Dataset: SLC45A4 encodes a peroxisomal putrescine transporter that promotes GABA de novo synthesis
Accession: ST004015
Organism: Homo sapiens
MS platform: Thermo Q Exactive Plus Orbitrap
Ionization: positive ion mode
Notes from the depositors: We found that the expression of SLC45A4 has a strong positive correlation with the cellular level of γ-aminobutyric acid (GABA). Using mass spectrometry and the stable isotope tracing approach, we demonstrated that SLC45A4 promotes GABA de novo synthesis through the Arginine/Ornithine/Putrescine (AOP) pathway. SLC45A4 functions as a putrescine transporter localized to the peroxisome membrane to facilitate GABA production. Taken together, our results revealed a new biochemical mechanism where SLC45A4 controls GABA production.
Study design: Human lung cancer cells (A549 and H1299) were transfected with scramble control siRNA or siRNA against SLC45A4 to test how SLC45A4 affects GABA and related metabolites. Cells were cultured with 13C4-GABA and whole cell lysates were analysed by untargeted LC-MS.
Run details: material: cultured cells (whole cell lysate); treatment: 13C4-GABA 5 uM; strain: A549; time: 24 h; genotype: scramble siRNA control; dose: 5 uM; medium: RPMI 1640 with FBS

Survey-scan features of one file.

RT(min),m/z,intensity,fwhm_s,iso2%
5.90,420.970,3.3e4,4,-
5.90,213.970,3.2e4,5,-
5.91,183.061,1.5e5,39,-
5.91,247.003,6.4e4,9,-
5.91,379.993,5.4e4,10,-
5.91,197.992,5.0e4,13,-
5.91,167.964,4.8e4,39,-
5.91,338.967,1.6e5,9,-
5.91,176.996,8.8e4,38,-
5.91,230.186,5.5e4,6,-
5.91,282.932,4.8e4,11,-
5.91,496.955,3.3e4,5,-
5.91,329.243,3.1e4,4,-
5.92,180.995,5.1e4,33,-
5.92,265.051,3.6e4,13,-
5.92,208.024,3.4e4,8,-
5.92,175.001,2.1e5,40,-
5.92,97.992,6.6e4,43,-
5.92,136.154,5.5e4,10,-
5.92,114.066,3.5e4,12,-
5.92,127.123,3.5e4,30,-
5.93,208.990,1.8e5,42,-
5.93,186.043,1.4e5,38,-
5.93,234.071,8.8e4,7,-
5.93,118.093,6.9e4,10,-
5.94,119.077,8.1e4,10,-
5.94,245.042,5.2e4,38,-
5.94,185.049,3.9e4,12,-
5.94,252.144,3.3e4,10,-
5.94,455.979,3.6e4,8,-
5.94,325.143,3.5e4,228,-
5.95,247.166,2.4e5,124,-
5.95,260.044,1.5e5,38,-
5.95,127.087,9.6e4,265,-
5.95,237.944,4.2e4,43,-
5.95,76.076,3.4e4,33,-
5.95,98.060,3.2e4,6,-
5.96,158.996,2.2e5,39,-
5.96,227.069,1.1e5,40,-
5.96,117.068,6.5e4,2,-
5.96,275.097,5.2e4,5,-
5.96,80.050,4.0e4,13,-
5.96,117.087,3.8e4,13,-
5.96,380.253,3.2e4,8,-
5.96,316.226,3.1e4,6,-
5.96,214.038,2.6e5,9,-
5.96,90.099,1.4e5,9,-
5.96,223.008,5.4e4,10,-
5.96,273.253,4.0e4,22,-
5.96,277.046,3.6e4,4,-
5.96,280.175,3.5e4,7,-
5.96,224.128,3.2e4,5,-
5.97,226.072,7.4e4,35,-
5.97,208.075,5.8e4,40,-
5.97,274.059,5.1e4,8,-
5.97,207.078,3.6e4,36,-
5.97,268.211,3.4e4,10,-
5.97,241.085,3.2e4,4,-
5.97,132.079,2.7e5,10,-
5.97,239.087,8.2e4,8,-
5.97,198.061,7.9e4,7,-
5.97,219.017,7.6e4,35,-
5.97,141.983,3.7e4,41,-
5.97,248.169,3.7e4,48,-
5.98,255.065,2.0e5,8,-
5.98,167.055,8.2e4,43,-
5.98,141.138,3.6e4,42,-
5.98,91.053,3.5e4,38,-
5.99,137.101,1.9e5,10,-
5.99,139.123,9.4e4,39,-
5.99,158.165,9.4e4,30,-
5.99,183.032,6.0e4,38,-
5.99,282.100,5.0e4,7,-
5.99,271.199,4.2e4,6,-
5.99,235.153,3.6e4,8,-
5.99,222.079,2.3e5,8,-
5.99,263.106,1.8e5,8,-
5.99,170.154,9.5e4,8,-
5.99,115.087,9.0e4,104,-
5.99,476.285,7.8e4,7,-
5.99,87.056,6.8e4,262,-
5.99,132.065,4.5e4,79,-
5.99,207.992,4.0e4,40,-
5.99,234.169,4.0e4,7,-
5.99,206.139,3.6e4,166,-
5.99,155.154,3.2e4,3,-
5.99,266.123,3.1e4,3,-
6.00,164.141,1.2e5,8,-
6.00,121.087,1.1e5,8,-
6.00,247.128,7.9e4,7,-
6.00,484.325,7.4e4,7,-
6.00,157.097,7.2e4,10,-
6.00,206.102,6.6e4,8,-
6.00,159.970,5.9e4,39,-
6.00,122.099,5.6e4,8,-
6.00,166.135,5.5e4,8,-
6.00,235.012,4.4e4,10,-
6.00,193.150,4.2e4,10,-
6.00,158.117,3.3e4,21,-
6.00,384.206,3.2e4,5,-
6.00,497.196,3.1e4,1,-
6.01,407.165,1.0e5,6,-
6.01,357.096,8.2e4,8,-
6.01,450.091,5.0e4,7,-
6.01,489.155,3.3e4,4,-
6.01,239.665,1.4e5,14,-
6.01,118.075,1.3e5,8,-
6.01,390.069,1.2e5,7,-
6.01,87.092,7.0e4,42,-
6.01,113.071,5.1e4,242,-
6.01,222.185,3.9e4,4,-
6.01,299.108,3.1e4,3,-
6.02,415.206,9.4e4,6,-
6.02,98.072,4.5e4,87,-
6.02,120.102,4.3e4,7,-
6.02,257.099,3.4e4,5,-
6.02,333.152,3.3e4,7,-
6.02,77.100,6.6e4,7,-
6.02,125.107,4.1e4,23,-
6.02,118.077,4.1e4,7,-
6.02,146.093,3.7e4,4,-
6.02,294.106,3.6e4,5,-
6.03,187.120,2.2e5,6,-
6.03,215.109,1.1e5,4,-
6.03,336.103,8.8e4,5,-
6.03,89.108,7.0e4,37,-
6.03,391.188,6.1e4,6,-
6.03,107.090,4.4e4,6,-
6.03,341.118,4.3e4,7,-
6.03,257.143,4.0e4,2,-
6.03,434.113,3.2e4,3,-
6.03,322.196,3.2e4,4,-
6.03,223.173,3.1e4,1,-
6.03,278.122,1.4e5,7,-
6.03,79.110,6.9e4,8,-
6.03,392.027,5.8e4,5,-
6.03,126.118,5.5e4,8,-
6.03,332.122,5.1e4,7,-
6.03,417.229,4.7e4,3,-
6.03,354.168,4.7e4,4,-
6.03,131.082,4.4e4,19,-
6.03,246.094,3.7e4,3,-
6.03,274.660,3.1e4,2,-
6.04,129.128,2.1e5,7,-
6.04,297.158,7.9e4,6,-
6.04,408.308,5.6e4,10,-
6.04,90.055,4.8e4,75,-
6.04,201.002,4.7e4,9,-
6.04,362.210,4.5e4,4,-
6.04,409.231,4.2e4,4,-
6.04,145.133,4.0e4,185,-
6.04,114.055,3.8e4,9,-
6.04,225.029,3.5e4,3,-
6.05,333.129,3.0e5,7,-
6.05,291.096,2.2e5,7,-
6.05,484.224,1.4e5,5,-
6.05,275.118,1.2e5,7,-
6.05,117.068,1.0e5,4,-
6.05,374.092,8.8e4,6,-
6.05,320.656,6.3e4,3,-
6.05,328.645,6.0e4,4,-
6.05,399.229,5.5e4,6,-
6.05,232.657,5.5e4,41,-
6.05,128.125,4.9e4,6,-
6.05,296.095,3.7e4,4,-
6.05,392.049,3.4e4,5,-
6.05,309.168,3.4e4,2,-
6.05,211.012,2.2e5,10,-
6.05,205.068,2.1e5,3,-
6.05,298.107,1.1e5,7,-
6.05,374.105,1.1e5,7,-
6.05,464.307,8.8e4,4,-
6.05,233.621,7.4e4,2,-
6.05,125.025,6.3e4,43,-
6.05,309.671,6.3e4,3,-
6.05,351.117,4.2e4,8,-
6.05,436.193,3.6e4,2,-
6.05,91.052,3.5e4,8,-
6.05,320.153,3.4e4,2,-
6.06,352.123,2.5e5,7,-
6.06,425.208,8.5e4,5,-
6.06,195.624,7.1e4,5,-
6.06,284.163,6.7e4,5,-
6.06,157.133,4.1e4,157,-
6.06,134.081,3.7e4,55,-
6.06,228.062,3.3e4,3,-
6.06,101.079,3.3e4,4,-
6.06,141.065,6.3e4,9,-
6.06,176.152,4.9e4,5,-
6.06,469.252,4.2e4,4,-
6.06,84.081,4.2e4,31,-
6.06,523.176,3.8e4,2,-
6.06,300.201,3.4e4,2,-
6.07,478.323,2.4e5,5,-
6.07,211.161,8.6e4,6,-
6.07,195.152,5.7e4,6,-
6.07,99.092,4.6e4,50,-
6.07,472.072,4.0e4,8,-
6.07,147.162,5.7e4,12,-
6.07,166.048,3.7e4,8,-
